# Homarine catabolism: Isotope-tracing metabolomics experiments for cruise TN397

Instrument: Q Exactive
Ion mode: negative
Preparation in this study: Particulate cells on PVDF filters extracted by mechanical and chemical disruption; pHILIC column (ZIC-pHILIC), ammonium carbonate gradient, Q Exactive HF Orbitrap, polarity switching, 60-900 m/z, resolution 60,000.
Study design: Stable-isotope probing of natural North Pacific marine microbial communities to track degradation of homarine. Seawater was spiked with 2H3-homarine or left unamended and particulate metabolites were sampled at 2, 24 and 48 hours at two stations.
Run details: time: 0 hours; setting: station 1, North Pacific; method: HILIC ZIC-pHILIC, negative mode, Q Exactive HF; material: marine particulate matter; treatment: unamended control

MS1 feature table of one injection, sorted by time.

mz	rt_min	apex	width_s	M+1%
96.9687	24.15	5.6e5	8	-
94.9919	24.15	3.0e5	7	-
130.0401	24.15	2.6e5	74	-
61.0086	24.15	1.6e5	21	-
188.9540	24.15	6.8e4	26	-
213.0734	24.15	6.2e4	6	-
92.9739	24.15	4.7e4	7	-
112.9982	24.17	1.7e5	5	-
87.0269	24.17	5.9e4	32	-
172.0068	24.17	4.7e4	16	-
184.0722	24.17	4.3e4	7	-
214.0808	24.18	6.8e4	15	-
77.0134	24.18	5.1e4	26	-
112.9845	24.18	4.3e4	12	-
207.9529	24.20	4.8e4	36	-
144.0293	24.21	6.0e4	33	-
111.0553	24.23	3.8e5	58	-
94.0287	24.23	3.5e5	80	-
124.0394	24.23	7.7e4	51	-
165.0299	24.23	7.1e4	27	-
84.0443	24.23	6.7e4	17	-
232.0841	24.23	6.3e4	15	-
195.0520	24.23	5.3e4	28	-
120.9713	24.23	5.1e4	66	-
214.0812	24.23	4.5e4	15	-
112.9982	24.24	1.7e5	5	-
152.0345	24.24	4.9e4	11	-
142.0402	24.24	4.5e4	37	-
61.0088	24.26	1.4e5	11	-
158.0353	24.26	7.7e4	61	-
228.0699	24.26	7.2e4	11	-
91.0307	24.26	5.5e4	21	-
61.0041	24.28	9.4e4	18	-
192.9720	24.28	4.6e4	25	-
168.0772	24.31	6.3e4	58	-
96.9764	24.31	4.8e4	11	-
102.0186	24.32	1.5e5	29	-
159.0303	24.32	7.8e4	53	-
146.0545	24.32	4.4e4	11	-
171.0404	24.34	4.7e4	20	-
122.0431	24.34	4.6e4	10	-
72.9919	24.37	4.2e5	39	-
189.0414	24.37	6.3e4	38	-
183.0406	24.37	5.0e4	7	-
115.0291	24.37	4.9e4	18	-
192.0775	24.37	4.6e4	35	-
159.0405	24.37	4.5e4	30	-
139.0616	24.37	4.3e4	16	-
99.0077	24.38	8.9e4	54	-
207.0885	24.40	5.4e4	46	-
123.0078	24.40	5.1e4	29	-
119.0241	24.42	4.4e5	66	-
66.0165	24.42	4.9e4	7	-
61.0042	24.43	1.0e5	12	-
139.0140	24.43	1.0e5	57	-
61.0270	24.43	8.7e4	23	-
165.0775	24.43	6.4e4	28	-
108.0386	24.45	5.1e4	18	-
219.0885	24.45	5.1e4	32	-
126.0662	24.45	5.0e4	9	-
172.0510	24.45	5.0e4	27	-
153.0491	24.45	4.9e4	7	-
84.0080	24.48	3.5e5	81	-
142.0250	24.48	7.6e4	7	-
80.0130	24.48	5.7e4	40	-
126.0550	24.48	4.3e4	17	-
93.0083	24.51	5.2e5	69	-
100.0029	24.51	3.5e5	61	-
139.0504	24.51	3.4e5	71	-
67.0289	24.51	2.3e5	80	-
94.0036	24.51	2.1e5	70	-
112.0142	24.51	1.2e5	65	-
123.0302	24.51	9.7e4	42	-
228.0698	24.51	7.5e4	13	-
207.0522	24.51	4.7e4	25	-
223.0834	24.51	4.4e4	23	-
81.0447	24.52	5.2e5	27	-
128.0344	24.52	1.7e5	62	-
137.0459	24.52	1.4e5	65	-
147.0556	24.52	6.1e4	25	-
192.0411	24.52	5.2e4	8	-
102.9876	24.54	7.3e4	74	-
138.0300	24.57	3.3e5	70	-
115.0139	24.57	2.0e5	63	-
157.0113	24.57	7.4e4	55	-
61.0358	24.57	7.2e4	21	-
117.0448	24.57	5.2e4	32	-
61.0011	24.59	3.8e5	16	-
153.0298	24.59	1.5e5	62	-
127.0140	24.59	1.5e5	35	-
120.0193	24.60	2.4e5	70	-
99.0553	24.60	7.0e4	22	-
115.0058	24.60	4.3e4	6	-
90.0087	24.62	2.9e5	75	-
110.0237	24.62	2.6e5	72	-
96.0192	24.62	1.1e5	59	-
232.0840	24.62	5.5e4	19	-
106.0159	24.62	5.2e4	31	-
123.0190	24.63	3.4e5	71	-
109.0033	24.63	1.0e5	48	-
171.0405	24.63	5.7e4	16	-
142.0401	24.63	5.1e4	31	-
100.9982	24.65	4.9e4	39	-
80.0004	24.65	4.8e4	16	-
190.9182	24.65	4.5e4	18	-
104.0343	24.65	4.4e4	31	-
93.0195	24.66	5.6e4	30	-
151.0253	24.66	4.7e4	34	-
77.0134	24.68	4.8e4	19	-
110.0353	24.70	4.6e5	7	-
95.0603	24.70	4.7e4	7	-
132.0293	24.70	4.7e4	24	-
121.0397	24.71	5.4e5	19	-
141.0297	24.71	2.3e5	61	-
126.0299	24.71	2.1e5	72	-
112.0030	24.71	1.6e5	62	-
221.0680	24.71	7.4e4	11	-
191.0934	24.71	5.2e4	5	-
106.0160	24.71	4.9e4	11	-
80.0129	24.71	4.3e4	12	-
127.0503	24.73	3.2e5	71	-
195.0519	24.73	5.7e4	20	-
61.0174	24.74	5.0e5	6	-
61.0270	24.74	8.8e4	16	-
191.9752	24.74	5.4e4	16	-
85.0032	24.76	4.0e5	52	-
121.0286	24.76	2.9e5	97	-
216.0890	24.76	4.8e4	31	-
219.0885	24.76	4.5e4	17	-
124.9983	24.76	4.4e4	7	-
61.9982	24.81	1.0e5	10	-
126.0663	24.81	5.3e4	10	-
115.0058	24.81	4.5e4	10	-
114.0186	24.82	4.6e5	78	-
88.0029	24.82	3.0e5	94	-
102.0186	24.82	1.9e5	37	-
112.0394	24.84	1.9e5	78	-
115.0026	24.85	5.0e4	15	-
112.0268	24.85	4.5e4	9	-
94.0400	24.87	9.5e4	34	-
61.0019	24.88	1.5e5	6	-
151.0505	24.90	1.6e5	80	-
188.0573	24.90	6.3e4	10	-
106.0158	24.90	5.8e4	5	-
122.0431	24.91	6.5e4	17	-
80.0242	24.91	5.7e4	53	-
160.0620	24.91	4.9e4	7	-
137.0348	24.93	5.2e5	74	10
129.0296	24.93	2.3e5	79	-
135.0191	24.93	1.7e5	72	-
117.0181	24.93	1.3e5	22	-
98.0430	24.93	4.3e4	6	-
84.0192	24.95	3.5e5	74	-
150.0301	24.95	2.8e5	70	-
